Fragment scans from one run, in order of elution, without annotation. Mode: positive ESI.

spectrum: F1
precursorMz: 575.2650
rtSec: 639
#Product m/z|rel. int.
151.111|50
175.042|53
198.121|58
353.226|53
377.189|53
387.205|74
396.981|47
416.699|50
417.251|53
438.965|66
455.332|100
496.041|58
536.311|71
541.698|60

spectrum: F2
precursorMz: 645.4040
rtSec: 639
#Product m/z|rel. int.
93.076|9
258.255|11
301.305|5
314.167|7
349.202|6
353.226|18
353.237|9
410.033|7
485.054|7
514.102|6
543.345|6
544.352|6
577.192|5
605.360|9
623.421|5
636.930|9
640.343|6
645.413|100

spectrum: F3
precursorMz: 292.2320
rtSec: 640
#Product m/z|rel. int.
91.053|98
112.109|42
118.062|56
121.100|44
122.060|51
164.872|47
169.158|86
180.135|47
182.152|77
193.092|91
194.130|63
201.053|53
201.153|49
234.187|81
236.067|100
237.140|56
237.154|56
249.151|51

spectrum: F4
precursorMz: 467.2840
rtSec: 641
#Product m/z|rel. int.
89.060|24
127.076|36
144.913|26
161.064|27
166.119|26
186.068|69
217.007|27
305.886|31
313.022|27
327.165|28
379.235|31
385.188|50
386.186|28
408.210|27
415.087|27
449.207|40
450.320|26
467.283|100

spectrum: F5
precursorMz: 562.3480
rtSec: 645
#Product m/z|rel. int.
104.046|22
178.137|23
215.016|22
277.175|33
335.231|100
351.196|36
379.814|25
381.312|28
436.295|70
439.816|34
444.896|51
461.262|24
468.192|29
503.341|24
520.242|36
523.246|28
531.311|29
544.003|25

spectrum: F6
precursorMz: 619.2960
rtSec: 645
#Product m/z|rel. int.
69.074|100
197.063|61
220.107|68
343.212|61
357.272|61
439.721|58
464.220|77
465.226|81
528.164|68
530.147|65
575.390|58
584.296|68
597.914|90
601.250|61

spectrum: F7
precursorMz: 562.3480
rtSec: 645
#Product m/z|rel. int.
181.118|40
196.865|42
212.061|100
344.233|42
351.185|56
409.118|44
433.721|40
437.235|44
439.801|37
459.241|67
500.397|52
523.324|67

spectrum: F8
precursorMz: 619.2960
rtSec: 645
#Product m/z|rel. int.
95.044|27
108.060|63
186.112|24
316.958|26
318.742|28
363.970|19
371.070|100
396.021|21
447.288|24
499.347|18
520.304|20
522.330|21
522.458|21
525.253|21
537.282|20
538.254|23
576.360|21

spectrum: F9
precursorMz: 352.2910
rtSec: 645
#Product m/z|rel. int.
67.054|25
81.068|47
81.074|21
83.093|16
95.085|100
107.082|21
107.088|17
109.100|27
123.116|25
131.086|15
133.100|19
135.130|17
153.129|16
165.044|16
191.187|17
279.157|13
311.165|13
335.297|13

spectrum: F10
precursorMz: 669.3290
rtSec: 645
#Product m/z|rel. int.
101.057|4
130.084|6
131.076|9
186.988|4
306.246|6
396.908|5
474.233|12
548.084|6
571.316|4
577.716|7
588.846|4
588.960|5
595.329|5
620.319|4
629.260|5
637.442|4
652.375|9
669.336|100

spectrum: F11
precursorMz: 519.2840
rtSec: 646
#Product m/z|rel. int.
245.101|38
257.163|43
274.126|46
282.067|43
302.250|46
341.080|38
351.189|43
363.102|39
383.061|59
388.888|36
397.142|75
420.394|79
427.252|64
432.214|55
438.157|100
439.302|38
475.323|55
479.299|36

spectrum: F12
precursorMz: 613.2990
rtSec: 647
#Product m/z|rel. int.
230.202|8
283.048|6
309.088|6
333.223|6
379.192|6
385.204|9
395.153|6
431.259|7
457.253|13
460.298|6
487.273|100
488.269|17
488.289|20
531.265|9
572.292|59
573.305|10
574.288|7
613.296|9

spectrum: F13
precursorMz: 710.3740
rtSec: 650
#Product m/z|rel. int.
192.854|51
265.182|43
310.893|49
401.139|51
418.920|63
429.929|55
459.115|41
464.308|41
483.246|73
619.192|45
624.996|37
628.969|39
629.454|61
651.346|100
663.792|39
666.416|37
675.459|47
710.363|73

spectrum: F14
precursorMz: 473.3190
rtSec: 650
#Product m/z|rel. int.
132.077|44
161.060|66
220.118|51
250.245|51
264.203|49
265.176|100
268.307|63
270.147|66
291.154|80
315.202|83
356.228|51
367.131|49
391.216|61
410.206|63
431.258|46
437.230|80
455.273|54
469.342|46

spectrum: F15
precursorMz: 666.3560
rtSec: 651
#Product m/z|rel. int.
238.120|61
275.165|64
279.108|73
296.294|58
336.852|61
343.168|55
349.328|94
419.319|61
456.138|61
460.962|64
511.876|61
571.382|61
584.946|91
585.282|70
609.290|100
616.963|94
626.326|88
664.377|58

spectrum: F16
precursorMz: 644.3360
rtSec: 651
#Product m/z|rel. int.
133.082|78
133.096|38
195.122|36
213.232|48
289.179|62
303.095|56
329.184|36
362.352|40
427.793|46
505.354|100
560.158|46
562.974|42
581.823|50
590.283|50
590.923|66
603.490|46
605.084|42
628.459|40

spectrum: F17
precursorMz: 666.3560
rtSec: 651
#Product m/z|rel. int.
133.984|31
259.207|34
325.207|28
356.251|31
382.337|34
386.174|28
388.033|100
409.242|31
419.221|45
464.267|34
499.240|45
513.373|43
517.386|31
574.688|31
579.270|29
626.128|34

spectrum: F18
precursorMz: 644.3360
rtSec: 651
#Product m/z|rel. int.
178.110|51
190.122|62
273.107|54
277.134|100
295.087|67
318.899|51
365.200|59
413.234|64
438.871|49
443.149|72
445.134|49
457.238|56
458.265|51
519.027|67
526.104|62
538.996|62
562.943|85
620.426|54

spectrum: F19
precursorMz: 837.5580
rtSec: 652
#Product m/z|rel. int.
488.866|2
559.347|2
623.329|2
644.944|2
651.383|2
730.534|5
739.402|4
757.628|2
803.209|2
837.560|100

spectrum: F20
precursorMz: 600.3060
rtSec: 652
#Product m/z|rel. int.
131.111|16
133.093|31
157.130|100
170.092|19
193.054|16
239.088|17
256.139|16
375.197|20
395.912|20
401.216|16
435.044|32
443.132|35
463.261|20
491.080|27
550.317|17
559.294|17
562.430|25
563.486|20

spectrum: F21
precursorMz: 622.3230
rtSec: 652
#Product m/z|rel. int.
81.070|14
166.088|21
179.039|22
198.861|11
208.135|34
214.119|15
289.115|12
323.227|11
376.754|27
379.371|14
500.348|15
509.190|13
514.536|12
546.575|21
564.878|30
576.380|13
578.411|15
622.323|100

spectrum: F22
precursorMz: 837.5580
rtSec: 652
#Product m/z|rel. int.
239.029|2
263.127|2
306.818|2
435.749|2
459.135|2
472.766|2
491.319|2
500.935|2
523.149|2
639.720|2
662.393|2
666.279|2
715.925|2
753.564|3
776.057|2
837.562|100

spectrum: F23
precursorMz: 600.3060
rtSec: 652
#Product m/z|rel. int.
89.059|79
115.041|62
133.086|62
137.132|66
240.108|90
252.141|69
291.153|66
328.197|62
331.189|72
331.211|62
336.262|69
353.190|76
385.196|79
385.212|69
413.175|69
458.775|100
458.839|69
583.139|86

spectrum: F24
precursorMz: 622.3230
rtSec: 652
#Product m/z|rel. int.
126.063|94
155.065|61
241.056|82
301.069|76
303.232|64
320.145|73
327.861|73
369.300|64
372.978|55
385.179|70
391.029|58
495.343|100
558.275|79
560.364|73
570.294|70
577.356|67
594.327|58
613.422|61

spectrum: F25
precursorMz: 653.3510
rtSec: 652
#Product m/z|rel. int.
147.113|64
257.151|79
357.156|50
369.169|86
385.777|60
387.656|64
451.291|100
472.820|64
473.303|62
549.401|71
550.390|60
551.172|67
571.355|79
612.360|67
620.405|93
622.821|83
623.599|55
649.426|86

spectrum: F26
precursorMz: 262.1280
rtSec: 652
#Product m/z|rel. int.
93.073|28
115.048|27
116.054|35
127.066|42
129.064|43
130.049|29
135.118|28
147.026|26
156.094|26
163.024|31
170.099|87
222.116|39
233.131|28
234.124|41
246.141|30
246.881|31
247.134|33
262.127|100

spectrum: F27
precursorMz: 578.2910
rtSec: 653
#Product m/z|rel. int.
86.099|88
142.059|44
213.140|48
232.872|82
236.096|66
243.890|58
265.178|54
301.074|64
301.102|78
339.163|66
380.224|42
393.847|62
394.370|100
497.075|50
518.271|56
538.202|78
560.389|60
561.339|48

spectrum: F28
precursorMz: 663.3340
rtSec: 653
#Product m/z|rel. int.
131.077|2
232.126|2
297.117|2
301.067|2
337.235|2
346.719|4
349.161|3
377.329|2
380.232|4
385.068|2
389.279|2
408.925|2
464.996|2
528.291|2
550.305|2
558.900|2
636.414|2
663.336|100

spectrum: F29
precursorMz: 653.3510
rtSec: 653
#Product m/z|rel. int.
118.972|2
209.163|3
271.152|2
333.212|3
340.139|2
381.720|2
399.011|7
431.956|3
434.223|2
471.326|3
531.353|3
591.307|3
593.317|5
593.363|10
595.364|3
598.034|4
636.335|3
653.352|100

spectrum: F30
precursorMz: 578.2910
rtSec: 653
#Product m/z|rel. int.
96.091|49
120.085|54
208.070|54
218.889|65
231.096|57
233.090|84
280.145|100
327.980|49
328.864|62
359.119|62
377.966|49
381.056|54
382.295|70
419.191|59
479.182|54
496.950|57
550.341|81
559.461|51

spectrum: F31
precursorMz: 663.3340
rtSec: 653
#Product m/z|rel. int.
105.072|3
166.092|2
177.110|2
195.111|2
259.050|2
304.836|3
305.250|5
311.032|1
359.146|2
385.184|2
401.359|1
477.225|2
522.957|2
541.925|2
562.902|1
572.480|1
595.201|2
663.337|100

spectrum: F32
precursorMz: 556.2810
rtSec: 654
#Product m/z|rel. int.
133.087|34
177.112|12
199.169|21
206.047|14
213.133|18
261.113|10
275.976|15
283.261|33
297.275|10
331.674|11
339.173|12
385.174|25
441.154|11
498.395|14
512.481|11
515.280|13
531.158|12
556.287|100

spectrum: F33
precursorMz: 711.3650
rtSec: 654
#Product m/z|rel. int.
148.086|12
163.102|13
191.039|24
281.178|11
350.162|12
360.282|13
387.219|13
428.204|11
486.442|10
502.956|18
542.630|11
591.351|13
622.329|14
626.310|22
651.372|25
651.418|11
696.083|10
711.370|100

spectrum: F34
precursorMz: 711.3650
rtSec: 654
#Product m/z|rel. int.
121.106|5
143.062|9
330.165|5
365.236|6
366.845|5
385.179|5
427.118|6
435.190|6
435.911|9
446.371|7
585.615|15
592.322|5
595.186|5
611.352|5
644.364|5
651.378|8
652.357|9
711.374|100

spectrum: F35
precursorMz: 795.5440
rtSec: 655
#Product m/z|rel. int.
151.159|8
435.070|6
443.109|5
482.128|6
500.958|5
514.323|5
536.506|13
567.817|7
668.151|7
671.140|5
703.798|10
759.331|6
762.374|7
769.968|5
795.536|100

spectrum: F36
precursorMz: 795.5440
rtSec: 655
#Product m/z|rel. int.
367.061|3
467.227|3
504.277|3
519.067|3
531.146|4
534.528|6
538.987|3
575.834|3
611.318|3
617.247|4
653.002|3
680.167|3
737.428|3
741.885|3
756.306|4
762.467|3
795.552|100

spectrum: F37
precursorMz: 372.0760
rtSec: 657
#Product m/z|rel. int.
73.044|7
73.050|11
74.045|7
133.018|4
172.130|8
248.997|6
250.967|5
250.981|4
256.168|6
267.001|100
267.987|12
267.998|29
268.021|6
268.996|28
281.048|5
291.103|5
345.176|6
355.072|14

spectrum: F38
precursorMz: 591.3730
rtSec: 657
#Product m/z|rel. int.
89.060|5
174.073|6
223.103|5
246.122|14
273.080|10
282.134|5
330.197|7
340.334|6
360.011|6
441.741|6
477.196|5
506.850|7
511.097|9
511.136|8
532.236|6
565.301|6
574.213|5
591.374|100

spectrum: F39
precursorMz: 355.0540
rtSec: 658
#Product m/z|rel. int.
73.051|26
101.050|11
110.065|14
165.875|16
167.891|11
205.078|11
207.968|24
229.024|24
231.103|20
243.132|12
254.873|83
256.264|12
267.004|100
268.000|25
315.252|14
337.191|12
338.126|31
338.201|18

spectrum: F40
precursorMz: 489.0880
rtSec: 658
#Product m/z|rel. int.
158.966|49
206.018|51
211.149|70
212.119|59
239.201|51
251.022|49
267.152|51
342.027|97
348.962|65
362.172|54
389.806|87
390.211|49
402.825|51
426.352|51
443.386|57
445.298|51
457.923|100
481.030|81

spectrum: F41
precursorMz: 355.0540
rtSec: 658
#Product m/z|rel. int.
69.072|27
73.047|24
123.041|23
163.156|36
165.168|40
171.007|58
180.955|23
211.884|46
250.165|29
254.864|100
266.949|28
267.002|44
280.131|31
285.189|38
296.166|26
304.221|28
314.941|26
337.251|27

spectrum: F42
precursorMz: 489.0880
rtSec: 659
#Product m/z|rel. int.
188.913|44
210.114|83
237.834|100
247.165|46
248.207|81
276.863|46
337.191|44
341.012|49
367.824|63
422.235|46
449.190|49
449.263|44
450.309|51
472.009|49
472.330|56

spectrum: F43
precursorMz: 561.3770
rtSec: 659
#Product m/z|rel. int.
109.053|26
152.123|20
196.073|22
261.101|22
295.044|20
297.136|22
301.143|20
362.319|100
373.221|22
398.146|36
439.116|33
483.297|21
501.251|20
504.222|21
517.332|24
522.796|20
529.312|37
539.324|22

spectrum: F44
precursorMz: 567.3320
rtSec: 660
#Product m/z|rel. int.
93.069|43
234.147|45
239.171|43
255.148|74
295.146|53
295.200|64
304.208|64
315.203|72
319.101|49
322.204|40
343.345|60
368.176|38
374.431|100
404.091|40
442.796|47
450.136|51
466.222|55
522.335|43

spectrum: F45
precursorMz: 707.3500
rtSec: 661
#Product m/z|rel. int.
200.106|82
279.078|61
301.105|85
340.745|55
427.214|61
429.261|97
457.088|61
481.975|73
485.706|58
523.300|58
532.167|61
551.374|64
569.407|94
584.565|100
620.216|58
625.373|58
652.969|82
664.383|73

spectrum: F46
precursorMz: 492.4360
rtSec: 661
#Product m/z|rel. int.
120.093|62
206.046|60
253.114|60
311.297|52
331.136|52
347.944|52
349.027|55
357.144|60
362.206|52
366.210|70
380.224|72
392.781|65
404.976|60
419.272|62
427.174|62
446.413|67
472.154|100
483.994|65

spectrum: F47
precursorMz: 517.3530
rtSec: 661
#Product m/z|rel. int.
140.069|14
206.890|19
223.063|17
233.112|12
242.959|13
248.870|12
287.172|27
296.736|16
315.141|13
344.962|13
383.187|13
399.148|16
435.120|13
438.944|15
457.270|13
457.361|17
458.979|32
517.351|100

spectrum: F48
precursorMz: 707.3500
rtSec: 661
#Product m/z|rel. int.
64.988|75
177.008|50
235.075|55
312.330|68
337.229|100
346.176|50
384.174|48
420.081|52
429.252|68
450.313|70
586.952|45
603.550|62
605.315|45
632.460|55
650.258|50
678.650|48

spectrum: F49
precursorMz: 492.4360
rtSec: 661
#Product m/z|rel. int.
139.921|58
210.183|37
211.082|36
261.840|41
288.905|32
296.167|100
363.252|30
364.824|36
389.124|32
410.133|29
410.200|29
410.378|33
412.158|38
430.276|32
448.261|36
449.069|50
449.420|39
451.212|29

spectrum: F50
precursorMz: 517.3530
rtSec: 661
#Product m/z|rel. int.
98.980|22
126.090|20
127.077|25
155.045|20
164.984|23
201.132|38
266.707|25
292.192|22
319.231|20
352.720|46
385.283|40
395.136|26
413.719|27
419.033|24
436.160|20
438.205|26
441.264|22
517.351|100

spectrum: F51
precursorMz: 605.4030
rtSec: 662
#Product m/z|rel. int.
272.869|65
287.878|61
322.350|58
341.109|77
361.213|71
375.066|68
466.704|65
511.237|58
525.125|77
531.282|84
546.411|65
561.064|71
562.461|65
568.132|61
578.315|100
587.288|90

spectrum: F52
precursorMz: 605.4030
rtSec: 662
#Product m/z|rel. int.
148.005|32
149.024|33
159.048|70
304.270|38
335.018|32
343.237|57
385.167|32
387.223|30
388.148|32
418.297|52
464.938|35
522.385|57
538.315|52
543.329|59
565.168|100
571.870|35
591.011|38
595.925|62

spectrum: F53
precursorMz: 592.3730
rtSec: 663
#Product m/z|rel. int.
184.894|9
219.129|10
246.082|8
249.011|5
262.179|6
291.104|26
291.147|6
329.127|8
329.142|10
391.019|6
468.920|10
514.185|5
516.343|6
551.362|6
552.177|6
552.362|7
557.250|7
592.380|100

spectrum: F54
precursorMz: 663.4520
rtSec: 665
#Product m/z|rel. int.
124.119|6
189.062|6
265.156|5
310.213|5
336.225|5
354.849|7
372.883|9
373.102|7
393.192|5
427.093|6
465.079|6
475.656|15
582.941|12
607.387|5
617.999|6
623.251|6
623.859|8
663.452|100

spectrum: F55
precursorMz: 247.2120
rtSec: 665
#Product m/z|rel. int.
77.042|8
79.054|19
93.072|6
107.064|8
107.086|5
121.100|18
124.089|100
124.101|23
125.078|4
125.088|7
133.108|4
135.116|9
207.033|10
233.127|5

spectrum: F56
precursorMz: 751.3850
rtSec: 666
#Product m/z|rel. int.
217.068|5
227.203|4
520.812|8
530.628|5
548.094|7
581.180|4
679.287|4
711.145|15
711.368|10
720.027|4
751.390|100

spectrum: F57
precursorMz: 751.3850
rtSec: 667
#Product m/z|rel. int.
300.138|7
354.154|12
369.161|6
430.324|6
458.973|6
521.977|6
540.997|5
598.338|5
651.268|5
653.416|9
671.061|5
673.182|5
702.873|7
705.344|5
711.395|6
714.045|5
751.389|100

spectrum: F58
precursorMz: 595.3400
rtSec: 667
#Product m/z|rel. int.
83.051|57
142.124|45
191.109|86
210.014|43
224.096|100
237.116|49
252.209|67
301.184|53
306.113|51
322.140|61
356.167|45
405.099|41
425.225|73
431.317|41
479.833|41
491.346|51
492.226|49
514.950|47

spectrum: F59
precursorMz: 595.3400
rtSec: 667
#Product m/z|rel. int.
184.895|45
230.146|45
237.152|43
247.094|57
251.228|43
255.090|45
264.823|64
303.199|98
343.235|50
371.162|57
390.830|48
464.324|52
481.324|43
554.225|48
554.275|52
556.344|43
563.329|80
578.454|100

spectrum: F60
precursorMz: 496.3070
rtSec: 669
#Product m/z|rel. int.
141.057|40
142.156|42
173.124|49
195.145|53
208.074|89
257.272|67
264.949|42
287.129|42
308.169|53
315.161|40
344.691|53
450.266|87
455.321|100
456.331|44
457.318|44
479.241|53
488.279|82
493.585|44

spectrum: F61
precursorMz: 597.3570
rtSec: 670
#Product m/z|rel. int.
87.042|16
142.121|15
153.134|14
161.125|16
171.107|23
195.094|14
211.201|15
259.137|56
292.855|14
346.278|24
439.801|17
474.770|31
514.355|21
516.094|18
521.350|23
555.529|19
557.503|15
597.364|100

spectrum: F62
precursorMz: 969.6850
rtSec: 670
#Product m/z|rel. int.
321.015|4
566.104|4
584.376|6
589.169|5
665.589|7
761.090|4
808.474|4
887.946|8
946.594|4
969.679|100

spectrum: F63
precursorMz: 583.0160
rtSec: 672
#Product m/z|rel. int.
147.086|41
171.034|43
233.081|41
235.065|37
248.175|47
283.848|45
305.967|63
312.940|43
325.168|59
371.230|100
401.144|37
419.476|63
432.955|41
522.668|47
535.038|51
543.251|78
567.344|37
568.017|61

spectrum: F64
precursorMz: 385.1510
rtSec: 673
#Product m/z|rel. int.
97.063|87
217.048|100
237.111|79
241.120|83
280.104|92
289.206|75
300.247|92
326.210|87
326.273|75
345.226|83

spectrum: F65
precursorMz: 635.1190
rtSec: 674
#Product m/z|rel. int.
125.010|24
277.249|24
297.166|27
307.966|58
332.807|22
353.214|27
358.355|37
359.210|45
427.296|27
430.252|100
451.992|28
479.805|33
497.058|31
515.243|38
595.381|32
605.421|34
608.394|24
622.727|30

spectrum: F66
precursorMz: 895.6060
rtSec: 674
#Product m/z|rel. int.
380.932|4
405.286|5
570.118|4
589.772|4
645.351|4
667.146|8
769.671|4
772.938|4
787.377|4
797.409|4
814.968|4
861.048|6
861.297|5
895.602|100

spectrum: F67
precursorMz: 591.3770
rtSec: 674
#Product m/z|rel. int.
207.059|8
239.182|8
261.105|7
272.942|5
279.161|11
297.155|23
311.038|10
333.130|14
351.183|6
358.186|8
359.204|5
380.851|10
385.188|6
446.237|6
533.155|5
547.298|10
549.193|7
591.385|100

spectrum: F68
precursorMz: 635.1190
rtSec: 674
#Product m/z|rel. int.
161.978|47
265.081|56
280.164|58
298.155|47
317.792|56
361.871|47
385.266|77
397.308|44
415.247|47
422.970|49
434.356|44
445.753|47
454.918|42
482.195|49
544.818|49
555.378|44
595.357|100
606.400|49

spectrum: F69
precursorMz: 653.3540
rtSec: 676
#Product m/z|rel. int.
130.969|13
197.016|16
217.099|20
222.159|14
223.065|15
301.078|15
345.064|13
391.887|28
408.052|50
437.219|25
475.102|19
522.469|14
574.808|17
593.350|100
594.337|28
594.353|48
608.373|14
625.376|14

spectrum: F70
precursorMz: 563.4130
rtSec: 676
#Product m/z|rel. int.
132.051|43
177.164|51
243.143|79
250.171|38
255.984|100
266.068|32
285.094|32
285.111|32
337.663|89
359.206|32
394.857|33
396.799|32
409.737|32
441.812|71
461.271|32
472.338|41
505.354|35
524.243|83

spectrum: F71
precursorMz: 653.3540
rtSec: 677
#Product m/z|rel. int.
198.135|5
250.180|4
276.017|8
297.248|7
301.082|4
389.193|4
449.987|5
513.148|4
530.080|4
533.309|4
533.331|18
570.088|8
570.965|11
593.347|10
593.371|9
594.366|8
616.322|5
653.362|100

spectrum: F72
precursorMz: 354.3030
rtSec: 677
#Product m/z|rel. int.
65.041|35
79.059|54
83.092|49
91.054|39
95.086|85
97.102|51
105.073|49
125.100|35
133.101|34
137.134|45
147.120|30
164.157|45
205.081|36
254.871|100
254.886|54
255.880|70
294.230|31
313.242|31

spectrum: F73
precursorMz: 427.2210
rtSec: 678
#Product m/z|rel. int.
127.117|8
156.952|4
171.006|5
171.012|13
189.015|26
189.030|7
271.167|4
299.010|4
301.144|100
316.125|8

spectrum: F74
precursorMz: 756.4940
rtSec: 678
#Product m/z|rel. int.
184.074|8
240.964|3
355.251|7
393.374|4
400.885|3
406.014|3
417.260|4
456.018|3
473.361|4
576.423|3
579.439|3
630.430|3
634.939|4
703.442|3
708.573|4
711.286|3
723.553|3
756.492|100

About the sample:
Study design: Root exudates of about 19 cover crop species were profiled by untapped LC-MS/MS in data-dependent acquisition mode. Each species has about three replicates, alongside pooled QC and blank samples. The design supports comparing exudate profiles between species.
Run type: blank
Project: CoverCrop RootExudates LCMS/MS DDA
